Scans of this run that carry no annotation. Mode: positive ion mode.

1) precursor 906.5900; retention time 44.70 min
<pre>
429.1126 = 100
888.7207 = 67
355.0214 = 55
848.6017 = 52
341.0911 = 36
889.7395 = 33
633.6848 = 31
430.0865 = 29
591.6044 = 25
286.9762 = 21
</pre>

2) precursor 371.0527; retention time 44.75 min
<pre>
329.0536 = 100
355.1305 = 61
259.1732 = 34
353.0039 = 27
195.0385 = 24
147.0036 = 10
241.1624 = 10
310.9545 = 10
128.9955 = 10
295.0598 = 9
</pre>

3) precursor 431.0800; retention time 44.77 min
<pre>
361.0244 = 100
343.0142 = 61
360.0276 = 27
149.0442 = 27
431.0854 = 24
359.0270 = 21
342.0169 = 17
341.0164 = 13
151.0408 = 10
98.9839 = 10
</pre>

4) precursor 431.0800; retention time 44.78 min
<pre>
343.0051 = 100
342.0293 = 39
341.0003 = 23
361.0271 = 3
320.8853 = 3
360.0217 = 1
318.9248 = 1
</pre>

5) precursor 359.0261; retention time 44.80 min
<pre>
341.2325 = 100
314.3116 = 87
342.2666 = 51
296.2289 = 37
323.3223 = 31
340.4149 = 26
299.0764 = 24
295.2701 = 20
297.9181 = 16
207.2003 = 14
</pre>

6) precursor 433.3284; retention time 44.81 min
<pre>
363.0225 = 100
98.9838 = 89
345.0120 = 65
361.0246 = 50
151.0409 = 30
343.0142 = 30
149.0226 = 29
362.0246 = 28
149.0442 = 27
344.0141 = 16
</pre>

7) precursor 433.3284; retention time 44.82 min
<pre>
344.9881 = 100
275.0506 = 51
289.0419 = 49
343.0154 = 42
127.0462 = 32
141.0167 = 31
344.0027 = 27
320.9021 = 21
322.8852 = 16
85.0859 = 16
</pre>

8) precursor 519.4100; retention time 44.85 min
<pre>
501.3086 = 100
474.3563 = 55
503.1486 = 32
502.3397 = 23
461.3176 = 22
473.4235 = 20
504.2818 = 18
459.3647 = 15
281.0665 = 14
403.2151 = 10
</pre>

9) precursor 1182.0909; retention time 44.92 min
<pre>
1165.0961 = 100
701.0928 = 78
601.1178 = 59
573.1437 = 22
673.2109 = 22
1163.8939 = 16
1096.5826 = 4
878.6813 = 3
719.3336 = 3
994.9213 = 3
</pre>

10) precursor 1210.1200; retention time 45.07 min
<pre>
1008.3835 = 100
1107.8525 = 99
777.5396 = 76
796.4247 = 75
694.5509 = 74
862.4003 = 65
970.6515 = 62
1056.0126 = 60
928.7188 = 58
574.2793 = 54
</pre>

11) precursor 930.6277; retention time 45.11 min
<pre>
287.0338 = 100
912.7177 = 66
625.5581 = 41
894.6249 = 36
921.5210 = 31
768.8344 = 29
667.5837 = 26
647.5074 = 25
913.9784 = 23
802.8126 = 21
</pre>

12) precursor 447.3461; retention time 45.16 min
<pre>
431.0323 = 100
289.0291 = 84
141.0776 = 53
307.1068 = 25
85.0857 = 14
99.0811 = 13
342.9579 = 6
148.9564 = 6
431.6800 = 5
430.1180 = 4
</pre>

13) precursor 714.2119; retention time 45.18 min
<pre>
371.0885 = 100
355.0348 = 52
655.4686 = 18
695.6348 = 5
696.4969 = 5
372.9155 = 5
266.9590 = 5
669.4479 = 5
615.5187 = 5
616.4856 = 3
</pre>

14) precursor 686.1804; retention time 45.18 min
<pre>
355.0681 = 100
285.0082 = 36
299.0601 = 22
223.0636 = 19
281.0499 = 18
359.0265 = 14
361.0246 = 14
225.0416 = 14
341.0164 = 11
219.1719 = 11
</pre>

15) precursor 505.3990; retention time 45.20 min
<pre>
487.3350 = 100
460.3167 = 66
447.2891 = 30
488.4062 = 28
445.3379 = 19
283.0569 = 19
459.3251 = 18
497.1428 = 14
489.1560 = 11
221.0666 = 11
</pre>

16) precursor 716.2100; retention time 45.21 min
<pre>
373.0766 = 100
355.0824 = 70
371.1150 = 67
184.0087 = 65
372.1847 = 61
357.0284 = 48
429.1539 = 32
681.2773 = 27
445.1286 = 26
356.1091 = 26
</pre>

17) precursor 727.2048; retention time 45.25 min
<pre>
667.4467 = 100
682.5366 = 85
668.5216 = 54
629.6437 = 52
681.5712 = 42
543.5643 = 13
607.5413 = 13
709.6398 = 9
544.5532 = 9
669.5469 = 6
</pre>

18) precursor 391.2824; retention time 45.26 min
<pre>
148.9402 = 100
279.1185 = 90
113.0489 = 30
166.9608 = 20
260.9307 = 18
71.0759 = 11
373.2737 = 9
233.1007 = 3
277.9652 = 2
346.2457 = 2
</pre>

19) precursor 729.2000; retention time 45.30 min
<pre>
184.0216 = 100
669.5206 = 52
670.5865 = 23
711.6815 = 22
630.6064 = 16
683.5275 = 16
631.5972 = 15
684.5060 = 12
545.6114 = 9
608.7216 = 7
</pre>

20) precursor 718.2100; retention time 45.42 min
<pre>
184.0188 = 100
373.1412 = 75
374.1409 = 60
700.6107 = 52
620.5503 = 45
357.1377 = 36
375.1446 = 34
355.1235 = 26
683.3198 = 22
371.1601 = 21
</pre>

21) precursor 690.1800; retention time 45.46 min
<pre>
373.1150 = 100
357.0542 = 71
184.0034 = 60
375.1021 = 60
374.0743 = 54
359.0201 = 34
372.1022 = 32
371.1897 = 31
358.1466 = 27
355.0494 = 16
</pre>

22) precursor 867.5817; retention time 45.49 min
<pre>
782.6907 = 100
604.6693 = 81
849.6984 = 64
682.6882 = 58
807.5629 = 32
681.6128 = 28
819.3761 = 27
594.7046 = 26
809.7299 = 24
780.6252 = 23
</pre>

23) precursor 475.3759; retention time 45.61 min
<pre>
289.1027 = 100
317.1141 = 66
141.0699 = 61
303.1188 = 55
307.2017 = 45
169.0786 = 40
335.2759 = 35
155.1026 = 31
99.1269 = 28
321.2148 = 27
</pre>

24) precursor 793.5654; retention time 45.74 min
<pre>
184.0723 = 100
185.0761 = 13
198.9732 = 12
124.9991 = 3
509.1970 = 2
465.2339 = 1
104.1067 = 1
537.2520 = 1
</pre>

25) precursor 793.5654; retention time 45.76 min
<pre>
183.9578 = 100
652.6068 = 70
669.5629 = 45
198.9470 = 32
608.6613 = 28
775.5989 = 24
695.6162 = 22
576.4268 = 21
185.0115 = 20
537.3655 = 14
</pre>

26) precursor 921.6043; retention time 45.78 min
<pre>
921.6049 = 100
467.2627 = 75
703.4379 = 21
219.1730 = 19
685.4289 = 9
485.2731 = 7
338.2458 = 7
311.2354 = 4
903.5956 = 3
865.5461 = 2
</pre>

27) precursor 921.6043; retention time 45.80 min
<pre>
467.2795 = 100
685.4520 = 23
703.4470 = 17
903.7512 = 9
338.2036 = 5
865.6414 = 3
411.2904 = 3
468.8459 = 1
310.2559 = 1
485.3550 = 1
</pre>

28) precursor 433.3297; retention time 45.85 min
<pre>
275.0512 = 100
289.0691 = 86
141.0332 = 56
127.0285 = 54
320.9012 = 31
307.2198 = 25
293.1017 = 21
322.9942 = 21
148.9716 = 18
415.4349 = 15
</pre>

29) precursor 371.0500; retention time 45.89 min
<pre>
355.0510 = 100
329.0060 = 54
259.1371 = 25
194.9592 = 12
353.1082 = 11
241.1211 = 7
128.9690 = 7
294.9697 = 7
146.9955 = 6
311.0326 = 5
</pre>

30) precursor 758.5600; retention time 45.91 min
<pre>
184.0084 = 100
185.0322 = 21
281.0405 = 19
503.1167 = 17
429.1046 = 9
186.0148 = 8
699.6044 = 5
740.7301 = 4
504.2164 = 4
617.5400 = 3
</pre>

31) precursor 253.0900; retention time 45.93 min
<pre>
235.1441 = 100
211.0305 = 92
195.1006 = 49
193.0906 = 33
217.2387 = 22
207.2287 = 19
151.1299 = 9
197.1972 = 9
169.1227 = 7
236.0255 = 6
</pre>

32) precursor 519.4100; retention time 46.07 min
<pre>
501.5729 = 100
474.4602 = 56
502.4530 = 34
483.4798 = 18
503.2144 = 17
461.3541 = 16
123.0969 = 13
415.2002 = 12
456.3434 = 12
459.4438 = 11
</pre>

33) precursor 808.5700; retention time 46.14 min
<pre>
183.9954 = 100
184.9744 = 21
623.5485 = 12
185.9858 = 5
790.5468 = 5
808.5618 = 4
749.6537 = 2
721.6735 = 1
667.6791 = 1
625.5669 = 1
</pre>

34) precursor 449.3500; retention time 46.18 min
<pre>
291.1112 = 100
290.1260 = 84
142.0721 = 64
289.1476 = 39
309.2261 = 32
431.3338 = 31
308.2516 = 27
99.1366 = 17
143.0663 = 15
433.2192 = 13
</pre>

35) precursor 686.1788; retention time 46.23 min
<pre>
355.0680 = 100
299.0602 = 49
223.0623 = 46
281.0497 = 36
285.0081 = 21
429.0863 = 16
225.0416 = 15
359.0270 = 12
341.0159 = 8
297.0801 = 5
</pre>

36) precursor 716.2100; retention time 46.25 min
<pre>
575.6763 = 100
373.2500 = 96
357.1199 = 75
656.5222 = 60
356.1061 = 59
371.0791 = 49
355.1476 = 47
184.0580 = 44
653.0165 = 36
699.6211 = 31
</pre>

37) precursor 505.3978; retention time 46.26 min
<pre>
487.5263 = 100
460.2656 = 91
489.0779 = 51
447.2393 = 33
488.3609 = 28
445.2290 = 27
283.1268 = 24
431.2286 = 19
417.1996 = 16
221.1430 = 16
</pre>

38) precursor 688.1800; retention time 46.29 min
<pre>
357.0655 = 100
355.0678 = 84
223.0622 = 68
356.0689 = 46
299.0601 = 46
281.0499 = 44
301.0572 = 35
225.0452 = 28
300.0616 = 24
283.0478 = 22
</pre>

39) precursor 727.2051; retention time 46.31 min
<pre>
629.5583 = 100
667.4626 = 95
668.4669 = 63
682.6106 = 34
607.6288 = 25
709.3290 = 15
544.5651 = 13
543.4590 = 12
681.6636 = 12
586.5205 = 7
</pre>

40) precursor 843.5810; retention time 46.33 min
<pre>
651.6392 = 100
825.7360 = 89
583.5706 = 74
658.5129 = 71
783.7164 = 26
758.5778 = 24
518.4766 = 24
184.0295 = 20
689.6501 = 20
221.0681 = 15
</pre>

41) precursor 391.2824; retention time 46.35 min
<pre>
148.9625 = 100
279.1180 = 95
113.1022 = 35
167.0549 = 26
261.0400 = 20
373.4160 = 4
289.2491 = 2
346.2890 = 2
279.9050 = 1
233.1824 = 1
</pre>

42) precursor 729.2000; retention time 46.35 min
<pre>
184.0724 = 100
185.0759 = 13
274.7686 = 5
628.5179 = 5
281.9917 = 5
641.3126 = 5
678.4052 = 5
368.6878 = 5
94.1181 = 5
156.0289 = 4
</pre>

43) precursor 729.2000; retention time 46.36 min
<pre>
184.0348 = 100
630.6651 = 73
669.5841 = 65
711.6632 = 64
631.6728 = 51
670.5653 = 33
608.8184 = 27
545.5931 = 22
668.9111 = 22
712.6697 = 19
</pre>

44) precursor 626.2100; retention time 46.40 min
<pre>
355.0682 = 100
223.0625 = 29
450.9739 = 21
299.0613 = 21
285.0095 = 16
359.0247 = 15
281.0495 = 15
369.2368 = 12
371.1012 = 11
184.0709 = 9
</pre>

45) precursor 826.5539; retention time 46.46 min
<pre>
627.6467 = 100
767.4019 = 54
808.6202 = 47
641.5173 = 25
768.6227 = 11
741.5966 = 10
184.0323 = 9
643.5244 = 9
739.5385 = 8
809.7352 = 7
</pre>

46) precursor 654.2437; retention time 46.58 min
<pre>
371.0339 = 100
637.4493 = 68
636.5747 = 56
609.5513 = 55
591.6445 = 53
445.1736 = 36
573.4298 = 31
355.1322 = 28
635.6607 = 26
341.2347 = 25
</pre>

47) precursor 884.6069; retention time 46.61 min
<pre>
699.6599 = 100
797.6678 = 81
627.6593 = 72
866.7629 = 55
258.0589 = 50
358.0764 = 34
828.5621 = 34
357.2005 = 30
825.7725 = 29
802.6361 = 25
</pre>

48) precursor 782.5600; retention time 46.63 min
<pre>
184.0716 = 100
641.5918 = 57
723.5609 = 21
185.0322 = 16
565.6971 = 9
186.1465 = 9
764.5243 = 6
739.5879 = 4
599.6627 = 4
737.5513 = 3
</pre>

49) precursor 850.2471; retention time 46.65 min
<pre>
815.1617 = 100
355.1014 = 63
371.1007 = 21
445.1086 = 18
429.0990 = 17
503.1264 = 16
281.0414 = 14
577.1588 = 13
341.0790 = 7
813.6833 = 6
</pre>

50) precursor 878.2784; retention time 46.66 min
<pre>
355.0340 = 100
815.1771 = 45
371.0318 = 31
429.0862 = 30
280.9963 = 28
445.1180 = 27
503.0997 = 26
577.0447 = 17
340.9283 = 14
519.1432 = 9
</pre>

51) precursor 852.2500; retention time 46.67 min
<pre>
817.2732 = 100
355.0140 = 35
357.1114 = 28
356.0889 = 18
505.1779 = 13
371.0716 = 11
816.5476 = 11
431.1488 = 8
373.0711 = 8
445.0747 = 8
</pre>

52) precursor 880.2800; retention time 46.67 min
<pre>
355.0902 = 100
817.2140 = 87
357.0536 = 76
356.0844 = 52
505.1613 = 31
431.1865 = 29
447.0746 = 22
373.1480 = 22
429.0789 = 21
281.1028 = 19
</pre>

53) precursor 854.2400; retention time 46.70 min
<pre>
819.1278 = 100
357.0733 = 21
356.1317 = 13
358.0704 = 10
359.1342 = 9
431.2061 = 8
355.1124 = 8
505.2472 = 7
373.0881 = 6
449.2119 = 6
</pre>

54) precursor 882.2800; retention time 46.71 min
<pre>
357.0458 = 100
819.2672 = 96
356.0614 = 46
355.0720 = 40
373.1932 = 39
358.0284 = 33
447.2079 = 26
794.6458 = 25
795.6581 = 25
358.9967 = 25
</pre>

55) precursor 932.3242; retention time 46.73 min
<pre>
286.9887 = 100
287.9932 = 14
904.6994 = 5
348.2995 = 5
671.9136 = 5
268.9821 = 5
449.7407 = 5
336.7476 = 5
900.1127 = 5
264.1500 = 4
</pre>

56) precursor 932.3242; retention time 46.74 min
<pre>
286.9241 = 100
627.6191 = 40
668.5776 = 16
914.1500 = 13
872.6124 = 11
287.9810 = 9
845.5604 = 9
914.8257 = 9
874.5248 = 8
648.2889 = 7
</pre>

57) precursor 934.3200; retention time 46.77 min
<pre>
287.0237 = 100
876.5935 = 26
629.5933 = 25
916.8295 = 21
847.6251 = 15
287.9591 = 14
674.6307 = 12
874.9587 = 12
627.6963 = 11
650.2885 = 11
</pre>

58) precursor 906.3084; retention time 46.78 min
<pre>
429.1635 = 100
627.5881 = 74
888.8726 = 62
887.8770 = 56
355.0506 = 47
848.5939 = 36
847.5995 = 35
341.1234 = 34
819.6991 = 26
889.8026 = 25
</pre>

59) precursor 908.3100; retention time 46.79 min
<pre>
603.6101 = 100
890.6445 = 96
429.1773 = 59
889.6716 = 50
848.6838 = 48
341.0032 = 48
355.1688 = 47
371.0680 = 43
628.6666 = 40
287.0065 = 39
</pre>

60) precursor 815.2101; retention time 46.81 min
<pre>
673.6078 = 100
674.5831 = 79
629.6091 = 68
630.5931 = 68
183.9956 = 65
756.5850 = 33
797.7261 = 32
796.6952 = 31
544.4106 = 26
755.5436 = 18
</pre>

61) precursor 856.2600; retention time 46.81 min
<pre>
184.0724 = 100
769.4691 = 12
485.2016 = 7
124.9993 = 7
465.2328 = 5
487.6652 = 1
421.4763 = 1
595.2283 = 1
100.8804 = 1
425.0590 = 1
</pre>

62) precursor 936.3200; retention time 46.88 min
<pre>
878.6628 = 100
676.6166 = 86
918.8494 = 46
675.6527 = 36
917.9619 = 22
283.0720 = 19
832.7166 = 17
851.6202 = 16
904.5549 = 12
877.6920 = 12
</pre>

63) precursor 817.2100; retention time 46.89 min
<pre>
184.0274 = 100
799.6296 = 71
798.7021 = 64
675.5743 = 51
632.6782 = 46
631.6754 = 43
731.5951 = 33
757.7059 = 32
676.6233 = 27
719.5836 = 21
</pre>

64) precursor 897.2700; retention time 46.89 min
<pre>
653.6899 = 100
879.6266 = 17
837.7773 = 11
878.7158 = 9
809.7002 = 7
778.6678 = 7
836.7211 = 6
286.0558 = 5
652.8734 = 5
852.6692 = 4
</pre>

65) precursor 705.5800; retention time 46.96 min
<pre>
184.0723 = 100
185.0760 = 26
186.0766 = 10
124.9992 = 3
</pre>

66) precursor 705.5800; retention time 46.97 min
<pre>
184.0333 = 100
185.0028 = 34
687.6024 = 19
186.0113 = 12
705.5800 = 1
</pre>

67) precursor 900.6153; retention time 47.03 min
<pre>
512.3091 = 100
882.6533 = 87
790.7534 = 34
515.2654 = 31
868.5845 = 27
516.3755 = 24
558.7155 = 24
514.3455 = 20
841.6740 = 19
264.2953 = 19
</pre>

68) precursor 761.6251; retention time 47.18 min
<pre>
183.9657 = 100
743.5133 = 27
184.9437 = 22
725.5681 = 14
620.5781 = 12
702.5516 = 12
718.4238 = 8
744.6643 = 8
430.9488 = 8
703.4561 = 7
</pre>

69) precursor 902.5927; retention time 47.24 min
<pre>
604.6101 = 100
884.7786 = 92
603.7402 = 44
826.5468 = 34
319.1856 = 29
884.0011 = 27
843.8033 = 24
842.8284 = 18
642.7878 = 18
719.7269 = 16
</pre>

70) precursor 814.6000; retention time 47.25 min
<pre>
629.6179 = 100
673.5939 = 72
756.6528 = 24
628.6602 = 13
796.7418 = 12
184.0029 = 11
544.4639 = 6
755.7393 = 6
627.6146 = 5
630.4637 = 4
</pre>

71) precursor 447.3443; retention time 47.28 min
<pre>
289.0550 = 100
141.0547 = 68
307.1503 = 35
85.1158 = 18
99.0754 = 16
148.9364 = 6
430.9436 = 4
289.9169 = 2
166.9688 = 1
429.3795 = 1
</pre>

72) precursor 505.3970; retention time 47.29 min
<pre>
487.5026 = 100
488.9409 = 69
460.3140 = 62
445.1339 = 37
281.0069 = 36
431.1946 = 27
417.1327 = 26
469.5637 = 24
284.0280 = 21
283.0658 = 21
</pre>

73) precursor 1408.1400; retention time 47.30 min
<pre>
704.6343 = 100
887.7444 = 62
703.6287 = 57
705.6428 = 53
888.7251 = 52
886.6982 = 25
718.6381 = 3
717.6919 = 3
687.7509 = 2
367.2112 = 2
</pre>

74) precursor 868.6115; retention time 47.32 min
<pre>
611.5585 = 100
850.5541 = 79
257.9939 = 71
725.6047 = 69
683.6554 = 62
767.6050 = 47
809.6013 = 32
836.6509 = 18
564.2612 = 17
783.5824 = 17
</pre>

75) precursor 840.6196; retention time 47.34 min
<pre>
655.6027 = 100
782.5950 = 69
183.9370 = 11
822.6573 = 10
781.5532 = 9
544.4431 = 8
654.8545 = 8
823.6625 = 6
840.6163 = 5
808.5370 = 5
</pre>

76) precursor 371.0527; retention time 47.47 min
<pre>
329.0490 = 100
355.1101 = 65
259.1630 = 44
353.1645 = 30
194.9925 = 20
129.0235 = 15
241.1451 = 14
294.9817 = 13
311.0279 = 10
146.9765 = 9
</pre>

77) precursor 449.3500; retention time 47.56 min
<pre>
291.1551 = 100
290.1521 = 81
141.1327 = 72
142.1079 = 55
431.4103 = 39
289.1279 = 33
309.2189 = 29
85.1164 = 23
308.2253 = 21
433.2509 = 14
</pre>

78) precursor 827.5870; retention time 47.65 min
<pre>
184.0723 = 100
305.9792 = 36
306.9798 = 25
307.9793 = 24
104.1066 = 10
185.0758 = 7
650.4810 = 5
146.9808 = 4
206.0542 = 3
124.9991 = 3
</pre>

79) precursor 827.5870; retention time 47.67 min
<pre>
809.5007 = 100
769.5979 = 96
768.5479 = 27
306.0073 = 25
307.9799 = 20
645.5823 = 20
810.4462 = 19
767.5378 = 17
307.0168 = 17
183.9012 = 13
</pre>

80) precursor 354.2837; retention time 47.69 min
<pre>
103.0405 = 100
175.0797 = 71
337.2479 = 33
266.9832 = 4
309.2175 = 2
</pre>

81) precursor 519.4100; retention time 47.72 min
<pre>
502.5215 = 100
501.4682 = 31
474.3703 = 20
503.2025 = 16
500.6885 = 12
280.3256 = 8
461.3936 = 7
459.4420 = 6
281.1031 = 5
456.3770 = 4
</pre>

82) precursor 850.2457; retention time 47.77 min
<pre>
815.1405 = 100
355.0831 = 56
371.0772 = 25
503.1203 = 21
429.2005 = 15
445.1392 = 15
280.9837 = 15
512.4073 = 14
577.1107 = 10
832.7347 = 10
</pre>

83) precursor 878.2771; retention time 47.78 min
<pre>
355.0391 = 100
815.1803 = 41
371.0709 = 35
503.1326 = 29
445.0666 = 29
429.1493 = 23
819.6044 = 23
281.0883 = 22
341.0709 = 13
519.2000 = 10
</pre>

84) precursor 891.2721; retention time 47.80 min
<pre>
805.7804 = 100
873.7020 = 91
859.7272 = 85
872.7163 = 76
725.6523 = 64
864.2180 = 59
832.6638 = 57
610.6139 = 50
705.7152 = 47
806.6818 = 45
</pre>

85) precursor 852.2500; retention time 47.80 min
<pre>
817.1501 = 100
355.1150 = 44
793.6638 = 28
357.0512 = 27
356.0738 = 24
579.1560 = 12
371.0581 = 11
373.1132 = 11
281.1162 = 10
815.7689 = 10
</pre>

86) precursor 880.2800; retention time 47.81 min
<pre>
355.1078 = 100
793.5856 = 95
636.6449 = 79
817.3079 = 74
635.5551 = 60
357.1101 = 60
352.4308 = 41
862.6691 = 40
820.6262 = 40
371.1505 = 38
</pre>

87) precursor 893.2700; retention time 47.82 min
<pre>
605.6553 = 100
875.5918 = 100
835.4607 = 84
635.9476 = 73
619.5671 = 70
861.7476 = 60
629.5980 = 54
834.4009 = 50
649.4557 = 50
820.3845 = 46
</pre>

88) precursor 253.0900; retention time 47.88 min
<pre>
235.1846 = 100
211.0814 = 83
195.0356 = 55
217.2667 = 29
193.1382 = 20
207.2656 = 13
168.9683 = 8
151.1792 = 8
177.1465 = 4
113.1308 = 4
</pre>

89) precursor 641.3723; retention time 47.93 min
<pre>
355.3517 = 100
195.0007 = 93
623.5645 = 54
583.4795 = 43
582.6431 = 37
578.6689 = 28
622.5875 = 24
624.3774 = 20
596.6631 = 11
560.4763 = 10
</pre>

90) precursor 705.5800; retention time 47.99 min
<pre>
184.0723 = 100
185.0760 = 26
186.0767 = 12
124.9993 = 2
</pre>

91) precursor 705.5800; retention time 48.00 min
<pre>
184.0272 = 100
185.0257 = 31
687.6691 = 18
185.9918 = 14
</pre>

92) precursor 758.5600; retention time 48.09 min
<pre>
184.0051 = 100
503.0686 = 25
185.0410 = 21
281.1078 = 20
429.0500 = 13
699.5439 = 9
186.0654 = 9
740.8412 = 7
617.5858 = 4
355.1154 = 3
</pre>

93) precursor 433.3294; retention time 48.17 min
<pre>
275.0582 = 100
289.0714 = 94
141.0729 = 66
127.0904 = 62
293.1485 = 35
320.9099 = 33
85.1067 = 31
307.1838 = 31
322.8544 = 28
148.9797 = 21
</pre>

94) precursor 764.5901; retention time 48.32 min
<pre>
623.5363 = 100
183.9935 = 20
706.5658 = 18
579.5289 = 5
746.5876 = 3
719.5986 = 3
526.4358 = 2
701.6276 = 2
665.5414 = 1
624.4313 = 1
</pre>

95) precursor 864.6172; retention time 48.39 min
<pre>
728.5944 = 100
806.7402 = 44
679.5995 = 43
846.6681 = 41
540.6522 = 20
651.7349 = 13
801.3906 = 13
779.6112 = 10
805.5178 = 9
783.5183 = 9
</pre>

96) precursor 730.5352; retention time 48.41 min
<pre>
184.0424 = 100
671.5233 = 55
670.5403 = 22
547.6084 = 7
712.6349 = 5
185.0411 = 4
546.5107 = 4
669.5042 = 2
672.4475 = 1
474.2505 = 1
</pre>

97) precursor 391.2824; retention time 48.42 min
<pre>
279.1276 = 100
148.9541 = 95
113.0941 = 36
166.9583 = 22
261.1728 = 20
71.1024 = 10
373.2934 = 7
233.0983 = 2
279.8082 = 2
333.1563 = 1
</pre>

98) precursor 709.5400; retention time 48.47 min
<pre>
184.0725 = 100
185.0762 = 37
186.0769 = 31
187.0803 = 4
124.9993 = 4
</pre>

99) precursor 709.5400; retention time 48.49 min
<pre>
184.0186 = 100
185.0171 = 46
186.0200 = 37
187.0081 = 7
664.6176 = 3
691.4255 = 2
692.5583 = 1
</pre>

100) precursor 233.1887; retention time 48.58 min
<pre>
215.2193 = 100
216.0769 = 32
205.2118 = 21
163.1183 = 21
217.1679 = 21
197.0844 = 15
203.2007 = 12
177.1998 = 12
187.1688 = 12
157.1822 = 9
</pre>

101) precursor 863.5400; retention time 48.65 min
<pre>
845.6686 = 100
678.6643 = 27
776.6083 = 22
805.4960 = 19
804.5471 = 18
846.5836 = 17
831.6642 = 16
607.3959 = 16
807.4901 = 15
603.6156 = 14
</pre>

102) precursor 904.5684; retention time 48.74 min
<pre>
844.6385 = 100
845.6389 = 83
648.4041 = 74
478.5233 = 59
886.6583 = 36
728.6565 = 33
550.3875 = 23
846.8259 = 13
785.6946 = 12
721.6299 = 11
</pre>

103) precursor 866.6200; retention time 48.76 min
<pre>
681.7220 = 100
803.2517 = 92
808.6558 = 92
728.6259 = 64
848.6549 = 59
565.1050 = 43
593.6643 = 43
730.7042 = 36
639.4001 = 35
580.2397 = 33
</pre>

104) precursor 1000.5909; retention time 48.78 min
<pre>
982.7389 = 100
956.7905 = 66
876.6226 = 51
628.0402 = 47
728.6134 = 34
621.6331 = 33
717.4957 = 32
983.8992 = 32
924.5911 = 31
968.8732 = 29
</pre>

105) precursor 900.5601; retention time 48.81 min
<pre>
706.5751 = 100
882.5382 = 20
514.3642 = 11
605.6583 = 4
656.6841 = 4
864.6622 = 3
754.6663 = 3
715.6927 = 3
404.3131 = 3
707.4635 = 2
</pre>

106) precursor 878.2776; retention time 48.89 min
<pre>
822.5626 = 100
355.1196 = 80
821.6268 = 66
815.3156 = 35
860.7788 = 24
503.1230 = 17
859.6815 = 16
818.5464 = 16
371.1706 = 15
429.1723 = 15
</pre>

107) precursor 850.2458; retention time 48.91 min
<pre>
815.1517 = 100
355.0540 = 79
651.5762 = 43
832.7047 = 38
503.2087 = 28
429.1666 = 27
790.6246 = 24
514.4031 = 22
791.4883 = 22
665.6171 = 20
</pre>

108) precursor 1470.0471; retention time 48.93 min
<pre>
706.6803 = 100
764.6141 = 50
728.7462 = 23
1411.4010 = 20
1104.4738 = 20
720.8432 = 20
738.4071 = 17
734.8755 = 17
737.6189 = 14
809.6506 = 13
</pre>

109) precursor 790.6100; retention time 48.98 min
<pre>
605.6296 = 100
649.5775 = 64
184.0448 = 37
732.6707 = 24
772.6044 = 6
731.6917 = 3
526.4924 = 3
650.5563 = 2
773.6759 = 2
610.7863 = 2
</pre>

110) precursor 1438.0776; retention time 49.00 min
<pre>
732.5735 = 100
706.5745 = 95
746.6146 = 16
720.5884 = 14
915.6710 = 7
1379.0739 = 6
889.6320 = 6
733.3558 = 4
707.5325 = 2
791.7069 = 2
</pre>

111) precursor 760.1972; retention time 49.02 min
<pre>
371.0651 = 100
355.0420 = 94
445.1091 = 44
429.0616 = 30
183.9651 = 26
266.9314 = 15
340.9564 = 11
280.9850 = 5
372.9786 = 5
503.0716 = 3
</pre>

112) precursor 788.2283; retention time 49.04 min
<pre>
184.0723 = 100
646.4858 = 77
164.0075 = 39
120.9657 = 34
647.4897 = 24
624.5044 = 24
603.5305 = 6
625.5101 = 5
645.4790 = 4
185.0759 = 4
</pre>

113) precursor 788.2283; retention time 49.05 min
<pre>
744.5712 = 100
646.5740 = 76
745.5317 = 28
647.5848 = 24
603.6342 = 13
184.0100 = 9
355.0670 = 8
371.0870 = 8
743.5774 = 7
645.5731 = 7
</pre>

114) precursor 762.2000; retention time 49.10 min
<pre>
184.0723 = 100
355.0680 = 13
357.0658 = 12
285.0079 = 9
185.0761 = 7
356.0700 = 7
299.0605 = 6
359.0264 = 5
223.0621 = 5
360.0251 = 4
</pre>

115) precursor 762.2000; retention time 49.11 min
<pre>
373.0601 = 100
371.0584 = 97
357.0520 = 94
355.0750 = 93
447.0911 = 59
372.0642 = 55
356.0785 = 53
184.0015 = 50
445.1587 = 41
431.0613 = 39
</pre>

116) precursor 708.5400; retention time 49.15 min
<pre>
184.0725 = 100
185.0762 = 27
186.0769 = 12
124.9993 = 3
</pre>

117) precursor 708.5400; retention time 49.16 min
<pre>
184.0290 = 100
185.0421 = 30
186.0393 = 14
663.6021 = 1
</pre>

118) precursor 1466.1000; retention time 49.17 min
<pre>
733.6162 = 100
734.6100 = 59
732.6058 = 56
747.6941 = 15
748.6566 = 10
746.6096 = 9
1407.1169 = 6
916.6818 = 5
917.6926 = 4
915.6957 = 3
</pre>

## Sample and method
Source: Mus musculus
Acquired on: LTQ Orbitrap Velos
Study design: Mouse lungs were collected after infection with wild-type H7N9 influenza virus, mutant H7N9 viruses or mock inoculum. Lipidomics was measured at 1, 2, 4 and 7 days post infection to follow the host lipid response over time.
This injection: method: lipidomics LC-MS/MS positive mode, LTQ Orbitrap Velos; material: lung; time: 1 days
Study: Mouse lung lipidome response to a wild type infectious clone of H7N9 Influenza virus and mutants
